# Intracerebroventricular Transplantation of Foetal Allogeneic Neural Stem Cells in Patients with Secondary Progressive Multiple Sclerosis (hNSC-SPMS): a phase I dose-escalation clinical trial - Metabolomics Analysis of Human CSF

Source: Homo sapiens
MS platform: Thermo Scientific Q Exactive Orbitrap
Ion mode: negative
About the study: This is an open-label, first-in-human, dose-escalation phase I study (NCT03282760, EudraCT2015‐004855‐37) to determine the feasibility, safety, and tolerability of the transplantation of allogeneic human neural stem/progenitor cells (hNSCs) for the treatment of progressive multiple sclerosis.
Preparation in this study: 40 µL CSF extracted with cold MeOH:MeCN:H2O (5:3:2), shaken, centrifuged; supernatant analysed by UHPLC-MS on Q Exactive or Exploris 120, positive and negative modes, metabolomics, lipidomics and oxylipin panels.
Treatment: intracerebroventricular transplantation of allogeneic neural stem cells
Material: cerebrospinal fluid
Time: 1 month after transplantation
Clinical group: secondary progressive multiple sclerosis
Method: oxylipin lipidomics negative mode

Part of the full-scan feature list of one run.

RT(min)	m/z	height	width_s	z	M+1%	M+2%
0.05	170.082	2.2e4	4	-	-	-
0.06	346.056	2.1e4	13	-	-	-
0.08	272.011	2.4e4	5	-	-	-
0.08	305.877	2.2e4	4	-	-	-
0.08	355.945	2.2e4	6	-	-	-
0.08	173.046	2.2e4	3	-	-	-
0.09	521.083	2.2e4	2	-	-	-
0.10	169.907	2.4e4	6	-	-	-
0.10	275.152	2.5e4	5	-	-	-
0.10	177.103	2.3e4	2	-	-	-
0.12	172.062	2.1e4	5	-	-	-
0.12	139.907	2.4e4	4	-	-	-
0.12	178.993	2.3e4	5	-	-	-
0.14	170.082	2.5e4	14	-	-	-
0.16	571.112	2.3e4	6	-	-	-
0.16	365.885	2.2e4	5	-	-	-
0.16	217.952	2.5e4	6	-	-	-
0.16	141.912	2.2e4	7	-	-	-
0.18	223.120	2.4e4	10	-	-	-
0.19	215.053	2.2e4	11	-	-	-
0.20	287.942	2.2e4	4	-	-	-
0.20	204.966	2.3e4	2	-	-	-
0.20	521.083	2.3e4	6	-	-	-
0.22	261.136	2.9e4	19	-	-	-
0.22	243.125	2.4e4	21	-	-	-
0.23	660.001	2.4e4	13	-	-	-
0.23	246.125	2.2e4	4	-	-	-
0.24	269.995	2.6e4	13	-	-	-
0.24	252.136	2.3e4	8	-	-	-
0.24	116.034	2.4e4	8	-	-	-
0.26	250.120	2.7e4	11	-	-	-
0.26	132.044	2.1e4	4	-	-	-
0.26	170.870	2.2e4	5	-	-	-
0.27	223.120	2.2e4	6	-	-	-
0.28	256.131	2.7e4	17	-	-	-
0.28	259.999	2.2e4	5	-	-	-
0.28	156.998	2.5e4	15	-	-	-
0.28	167.019	2.4e4	2	-	-	-
0.28	199.108	2.4e4	16	-	-	-
0.29	205.098	2.4e4	13	-	-	-
0.29	279.971	2.3e4	7	-	-	-
0.30	299.979	2.6e4	9	-	-	-
0.30	188.933	2.3e4	14	-	-	-
0.31	170.833	2.4e4	4	-	-	-
0.32	225.002	2.6e4	20	-	-	-
0.32	232.120	2.6e4	4	-	-	-
0.32	168.066	2.5e4	21	-	-	-
0.32	100.932	2.3e4	7	-	-	-
0.33	215.053	2.8e4	16	-	-	-
0.33	218.104	2.8e4	20	-	-	-
0.33	267.073	2.2e4	4	-	-	-
0.34	165.019	3.1e4	18	-	-	-
0.34	215.129	2.2e4	6	-	-	-
0.35	242.105	2.6e4	9	-	-	-
0.35	283.265	2.4e4	15	-	-	-
0.35	228.089	4.5e4	11	-	-	-
0.35	137.046	3.6e4	12	-	-	-
0.35	141.055	2.4e4	9	-	-	-
0.35	131.043	2.3e4	9	-	-	-
0.36	131.035	1.6e5	19	-	-	-
0.36	133.051	1.2e5	14	-	-	-
0.36	118.040	1.1e5	22	-	-	-
0.36	172.062	5.1e4	13	-	-	-
0.36	163.051	3.4e4	18	-	-	-
0.36	200.094	3.1e4	12	-	-	-
0.36	181.061	2.9e4	26	-	-	-
0.36	195.088	2.8e4	14	-	-	-
0.36	210.078	2.8e4	6	-	-	-
0.36	162.078	2.3e4	9	-	-	-
0.36	143.035	2.3e4	5	-	-	-
0.36	177.041	2.2e4	4	-	-	-
0.36	185.046	2.2e4	5	-	-	-
0.37	171.067	1.3e5	16	-	-	-
0.37	177.078	1.0e5	16	-	-	-
0.37	120.019	4.4e4	15	-	-	-
0.37	217.073	4.0e4	9	-	-	-
0.37	183.067	3.3e4	12	-	-	-
0.37	162.030	3.3e4	6	-	-	-
0.37	237.099	3.0e4	17	-	-	-
0.37	153.030	2.9e4	6	-	-	-
0.37	115.029	2.5e4	4	-	-	-
0.37	137.054	2.4e4	2	-	-	-
0.37	241.084	2.2e4	5	-	-	-
0.37	157.051	1.4e5	13	-	-	-
0.37	137.035	1.3e5	13	-	-	-
0.37	152.046	1.2e5	11	-	-	-
0.37	164.046	1.1e5	9	-	-	-
0.37	142.040	5.1e4	12	-	-	-
0.37	104.042	3.9e4	13	-	-	-
0.37	168.041	3.5e4	7	-	-	-
0.37	108.055	2.8e4	12	-	-	-
0.37	244.084	2.7e4	5	-	-	-
0.37	180.041	2.6e4	4	-	-	-
0.37	139.061	2.6e4	7	-	-	-
0.37	212.094	2.5e4	9	-	-	-
0.37	308.864	2.4e4	4	-	-	-
0.38	148.051	3.5e5	14	1	8	-
0.38	122.035	2.9e5	13	-	-	-
0.38	134.035	2.8e5	15	-	-	-
0.38	145.051	1.9e5	11	-	-	-
0.38	121.051	1.7e5	18	-	-	-
0.38	175.062	1.5e5	11	-	-	-
0.38	187.062	1.1e5	9	-	-	-
0.38	111.019	9.4e4	14	-	-	-
0.38	173.046	7.5e4	8	-	-	-
0.38	201.078	7.1e4	13	-	-	-
0.38	123.019	7.1e4	10	-	-	-
0.38	193.073	6.9e4	9	-	-	-
0.38	205.073	6.7e4	9	-	-	-
0.38	141.030	6.7e4	7	-	-	-
0.38	126.030	6.2e4	12	-	-	-
0.38	214.073	5.0e4	9	-	-	-
0.38	190.062	4.9e4	9	-	-	-
0.38	156.056	4.8e4	20	-	-	-
0.38	149.035	4.7e4	10	-	-	-
0.38	158.035	3.8e4	12	-	-	-
0.38	213.078	3.7e4	13	-	-	-
0.38	182.057	3.4e4	9	-	-	-
0.38	135.067	3.3e4	22	-	-	-
0.38	196.072	3.2e4	16	-	-	-
0.38	218.068	3.0e4	6	-	-	-
0.38	226.073	2.9e4	4	-	-	-
0.38	204.966	2.5e4	11	-	-	-
0.38	159.030	2.3e4	5	-	-	-
0.38	140.034	2.1e4	9	-	-	-
0.39	119.024	9.8e4	14	-	-	-
0.39	150.030	6.9e4	9	-	-	-
0.39	216.089	6.3e4	10	-	-	-
0.39	191.057	5.9e4	9	-	-	-
0.39	176.046	5.5e4	9	-	-	-
0.39	198.078	4.1e4	13	-	-	-
0.39	172.051	3.9e4	10	-	-	-
0.39	232.084	3.9e4	8	-	-	-
0.39	203.057	3.6e4	9	-	-	-
0.39	188.057	3.6e4	9	-	-	-
0.39	129.030	3.3e4	11	-	-	-
0.39	184.062	3.1e4	9	-	-	-
0.39	186.067	2.6e4	8	-	-	-
0.39	234.100	2.3e4	5	-	-	-
0.39	235.084	2.1e4	4	-	-	-
0.39	160.051	1.2e5	12	-	-	-
0.39	208.073	2.8e4	9	-	-	-
0.39	257.959	2.4e4	7	-	-	-
0.39	225.089	2.2e4	8	-	-	-
0.40	136.051	3.0e5	12	-	-	-
0.40	163.062	2.4e5	11	-	-	-
0.40	119.034	1.8e5	9	-	-	-
0.40	107.035	1.6e5	13	-	-	-
0.40	166.061	1.1e5	13	-	-	-
0.40	140.046	1.1e5	13	-	-	-
0.40	107.043	1.0e5	14	-	-	-
0.40	146.035	8.2e4	11	-	-	-
0.40	202.073	7.8e4	8	-	-	-
0.40	179.057	6.6e4	8	-	-	-
0.40	186.078	5.9e4	13	-	-	-
0.40	190.073	4.3e4	12	-	-	-
0.40	135.019	4.0e4	7	-	-	-
0.40	199.062	4.0e4	9	-	-	-
0.40	204.089	3.6e4	11	-	-	-
0.40	194.057	3.0e4	5	-	-	-
0.40	117.045	2.9e4	11	-	-	-
0.40	170.056	2.9e4	6	-	-	-
0.40	246.100	2.9e4	11	-	-	-
0.40	220.084	2.8e4	6	-	-	-
0.40	209.068	2.7e4	6	-	-	-
0.40	227.094	2.5e4	11	-	-	-
0.40	196.062	2.5e4	3	-	-	-
0.40	221.068	2.4e4	3	-	-	-
0.40	126.019	2.3e4	3	-	-	-
0.41	189.078	1.1e5	15	-	-	-
0.41	138.030	6.2e4	8	-	-	-
0.41	116.034	3.7e4	12	-	-	-
0.41	169.051	2.9e4	11	-	-	-
0.41	147.030	2.6e4	9	-	-	-
0.41	216.853	2.4e4	11	-	-	-
0.41	561.041	2.3e4	2	-	-	-
0.41	158.046	2.1e4	4	-	-	-
0.41	200.057	2.8e4	5	-	-	-
0.41	134.894	2.7e4	5	-	-	-
0.41	274.132	2.4e4	14	-	-	-
0.42	178.062	8.2e4	12	-	-	-
0.42	231.089	3.6e4	14	-	-	-
0.42	158.072	3.3e4	31	-	-	-
0.42	259.999	3.2e4	9	-	-	-
0.42	122.071	2.6e4	20	-	-	-
0.42	260.116	2.6e4	11	-	-	-
0.42	208.953	2.4e4	2	-	-	-
0.42	181.072	2.4e4	8	-	-	-
0.42	435.083	2.3e4	6	-	-	-
0.43	245.104	3.5e4	29	-	-	-
0.43	129.045	2.9e4	13	-	-	-
0.43	160.062	2.7e4	7	-	-	-
0.43	263.115	2.4e4	8	-	-	-
0.43	259.120	3.0e4	29	-	-	-
0.43	144.922	2.8e4	14	-	-	-
0.43	167.046	2.7e4	10	-	-	-
0.43	174.077	2.6e4	17	-	-	-
0.43	243.100	2.3e4	5	-	-	-
0.44	167.019	2.3e4	7	-	-	-
0.44	194.924	2.2e4	5	-	-	-
